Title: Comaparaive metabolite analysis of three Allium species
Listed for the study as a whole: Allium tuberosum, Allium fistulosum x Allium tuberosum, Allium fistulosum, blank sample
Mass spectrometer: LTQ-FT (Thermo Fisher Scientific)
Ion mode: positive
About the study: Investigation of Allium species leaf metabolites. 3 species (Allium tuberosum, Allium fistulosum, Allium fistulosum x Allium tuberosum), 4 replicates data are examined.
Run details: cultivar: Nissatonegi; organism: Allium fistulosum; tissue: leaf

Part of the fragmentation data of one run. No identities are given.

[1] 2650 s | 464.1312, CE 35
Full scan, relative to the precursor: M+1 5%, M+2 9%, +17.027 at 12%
(209.048,100)
(195.132,100)
(427.837,41)
(194.095,38)
(208.118,36)
(193.112,33)
(226.934,26)
(445.389,24)
(446.263,22)
(210.075,15)
(211.988,13)
(195.994,12)
(207.190,12)
(192.145,12)

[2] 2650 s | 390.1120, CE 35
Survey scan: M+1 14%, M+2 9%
(307.950,100)
(372.329,78)
(137.043,70)
(374.966,59)
(380.736,49)
(362.369,45)
(165.184,41)
(376.114,41)
(136.013,37)
(361.306,29)
(305.177,21)
(304.282,21)
(354.998,20)
(179.150,20)

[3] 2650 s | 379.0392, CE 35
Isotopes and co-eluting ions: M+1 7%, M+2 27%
(311.009,100)
(310.010,31)

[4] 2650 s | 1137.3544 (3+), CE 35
(1079.662,100)
(1444.229,62)
(1461.853,46)
(1286.551,30)
(1444.981,19)
(997.790,19)
(1119.367,17)
(1109.976,16)
(1212.756,15)
(1509.387,15)
(1040.635,15)
(1054.467,13)
(962.150,11)
(1403.478,10)

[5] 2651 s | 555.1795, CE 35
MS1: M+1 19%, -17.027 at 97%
(548.436,100)
(538.329,89)
(542.689,86)
(537.273,59)
(536.339,33)
(492.247,31)
(539.301,26)
(511.906,26)
(333.378,24)
(407.499,23)
(529.322,23)
(520.249,23)
(468.773,22)
(426.770,19)

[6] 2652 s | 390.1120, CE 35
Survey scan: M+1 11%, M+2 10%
(308.087,100)
(372.304,97)
(137.079,73)
(164.181,33)
(165.118,30)
(375.060,28)
(371.273,24)
(381.942,20)
(376.047,16)
(138.935,15)
(320.391,14)
(348.735,13)
(322.219,12)
(353.310,12)

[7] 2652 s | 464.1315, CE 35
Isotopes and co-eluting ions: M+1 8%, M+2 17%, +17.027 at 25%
(195.097,100)
(209.050,85)
(194.068,37)
(445.502,34)
(208.042,23)
(193.098,23)
(446.466,21)
(210.080,15)
(207.043,13)
(428.231,12)
(211.074,12)
(455.776,12)
(226.107,9)
(226.984,9)

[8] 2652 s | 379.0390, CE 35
(311.094,100)
(310.010,32)

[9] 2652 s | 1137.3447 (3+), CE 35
(1079.621,100)
(1286.270,61)
(1461.924,53)
(1080.912,51)
(1444.164,44)
(1119.593,42)
(997.049,38)
(1685.296,26)
(1054.278,23)
(870.275,22)
(1212.778,21)
(1007.095,20)
(1462.839,20)
(935.638,19)

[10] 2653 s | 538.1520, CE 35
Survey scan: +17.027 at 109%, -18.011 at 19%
(520.381,100)
(519.151,44)
(521.421,40)
(496.797,35)
(501.835,31)
(528.806,25)
(522.660,24)
(489.181,23)
(425.484,23)
(463.278,22)
(491.349,21)
(523.455,18)
(506.196,18)
(510.318,17)

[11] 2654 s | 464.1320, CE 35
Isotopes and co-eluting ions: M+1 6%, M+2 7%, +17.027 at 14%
(195.134,100)
(209.037,88)
(193.057,40)
(194.133,31)
(208.089,24)
(211.087,23)
(445.422,22)
(210.097,20)
(446.249,19)
(196.154,11)
(428.516,9)
(207.026,9)
(446.850,7)
(406.114,7)

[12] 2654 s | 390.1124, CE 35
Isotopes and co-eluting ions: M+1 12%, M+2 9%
(307.910,100)
(372.389,43)
(371.436,28)
(375.030,23)
(277.343,21)
(380.330,19)
(362.266,15)
(137.025,14)
(322.085,12)
(164.156,12)
(381.341,8)
(298.122,7)
(276.224,7)
(138.037,7)

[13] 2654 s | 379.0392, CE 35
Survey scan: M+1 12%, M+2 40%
(310.983,100)
(310.021,38)

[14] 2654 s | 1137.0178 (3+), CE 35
(1079.661,100)
(1091.435,35)
(994.877,30)
(1462.276,29)
(1444.468,27)
(1119.410,27)
(1028.488,25)
(1443.748,22)
(1286.762,19)
(819.552,18)
(1286.041,17)
(1040.254,16)
(638.777,15)
(469.231,14)

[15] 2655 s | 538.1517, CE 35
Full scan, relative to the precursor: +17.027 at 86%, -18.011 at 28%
(520.404,100)
(522.396,54)
(521.226,52)
(519.425,50)
(281.260,38)
(491.393,35)
(502.205,33)
(283.023,30)
(528.679,29)
(415.664,27)
(269.117,26)
(481.792,24)
(470.055,23)
(492.282,23)

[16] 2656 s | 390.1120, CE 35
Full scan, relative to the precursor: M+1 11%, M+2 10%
(298.083,100)
(372.175,77)
(308.050,53)
(297.167,23)
(222.891,20)
(321.775,18)
(282.173,17)
(371.021,12)
(149.118,12)
(166.952,12)
(150.185,9)
(167.912,9)
(137.034,8)
(331.096,7)

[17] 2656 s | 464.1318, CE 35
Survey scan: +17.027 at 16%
(195.128,100)
(209.047,83)
(194.124,24)
(193.097,20)
(445.223,17)
(196.034,17)
(208.058,15)
(211.070,13)
(207.211,12)
(446.271,8)
(210.060,8)
(428.117,8)
(454.968,7)
(226.976,6)

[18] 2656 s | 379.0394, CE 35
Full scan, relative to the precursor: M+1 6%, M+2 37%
(310.967,100)
(309.961,32)

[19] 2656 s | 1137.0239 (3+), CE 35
(1079.744,100)
(1462.147,54)
(1444.842,52)
(1443.876,51)
(1213.070,48)
(1462.994,24)
(1452.768,21)
(1213.951,19)
(1509.540,18)
(1054.661,17)
(1302.282,17)
(1119.873,17)
(338.299,16)
(1411.726,15)

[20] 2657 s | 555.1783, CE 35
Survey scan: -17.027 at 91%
(548.593,100)
(538.297,94)
(542.595,63)
(533.073,53)
(537.281,52)
(427.239,50)
(536.381,48)
(524.902,30)
(531.458,28)
(458.063,27)
(543.295,27)
(530.365,25)
(546.207,25)
(407.364,23)

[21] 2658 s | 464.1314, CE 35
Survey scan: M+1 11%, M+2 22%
(195.026,100)
(209.083,78)
(193.163,36)
(445.368,30)
(194.104,21)
(210.204,20)
(211.044,20)
(208.095,19)
(446.408,15)
(226.812,13)
(207.054,9)
(213.150,5)
(420.672,4)
(427.876,4)

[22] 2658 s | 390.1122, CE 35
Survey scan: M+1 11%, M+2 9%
(308.064,100)
(372.189,66)
(298.114,47)
(371.410,33)
(321.896,33)
(376.165,28)
(375.018,24)
(137.151,24)
(165.161,22)
(346.317,20)
(164.202,16)
(282.025,16)
(306.765,12)
(354.242,12)

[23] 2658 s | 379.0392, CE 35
(310.954,100)
(309.988,36)

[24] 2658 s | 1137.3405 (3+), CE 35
(1079.633,100)
(1443.962,40)
(1119.436,40)
(1286.634,37)
(1462.689,29)
(1054.314,27)
(1444.685,25)
(1368.012,24)
(1461.732,19)
(997.779,17)
(962.031,17)
(1080.639,16)
(820.077,14)
(1445.441,14)

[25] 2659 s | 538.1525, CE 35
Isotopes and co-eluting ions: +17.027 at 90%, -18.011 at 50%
(520.371,100)
(521.338,64)
(529.863,55)
(469.783,55)
(519.272,49)
(282.964,39)
(510.313,39)
(462.349,32)
(526.466,31)
(522.326,30)
(492.294,30)
(506.679,24)
(342.181,18)
(501.657,17)

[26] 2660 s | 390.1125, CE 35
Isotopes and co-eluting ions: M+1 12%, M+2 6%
(165.188,100)
(372.442,100)
(307.906,93)
(164.156,63)
(354.335,44)
(137.181,42)
(305.339,35)
(347.223,32)
(375.135,31)
(344.320,31)
(361.439,23)
(193.058,21)
(316.228,19)
(343.669,19)

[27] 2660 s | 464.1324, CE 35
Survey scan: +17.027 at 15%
(195.126,100)
(209.044,44)
(208.252,33)
(194.135,28)
(446.386,24)
(193.113,21)
(445.282,14)
(211.051,10)
(428.051,9)
(210.094,8)
(418.113,8)
(207.209,8)
(196.111,7)
(448.820,5)

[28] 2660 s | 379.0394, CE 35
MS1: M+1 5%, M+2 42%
(310.950,100)
(309.971,31)

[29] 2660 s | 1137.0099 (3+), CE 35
(1079.755,100)
(1444.124,77)
(1119.531,68)
(1109.635,68)
(1286.265,61)
(1054.370,44)
(1176.354,32)
(468.996,24)
(1520.907,21)
(770.392,21)
(1038.721,19)
(1461.869,18)
(567.711,16)
(1012.978,16)

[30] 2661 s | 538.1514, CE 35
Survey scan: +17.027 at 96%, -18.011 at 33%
(520.294,100)
(510.210,67)
(521.343,66)
(506.378,48)
(519.215,44)
(522.117,37)
(283.038,35)
(492.171,33)
(469.653,32)
(508.362,31)
(491.370,30)
(501.560,30)
(529.684,30)
(281.323,28)
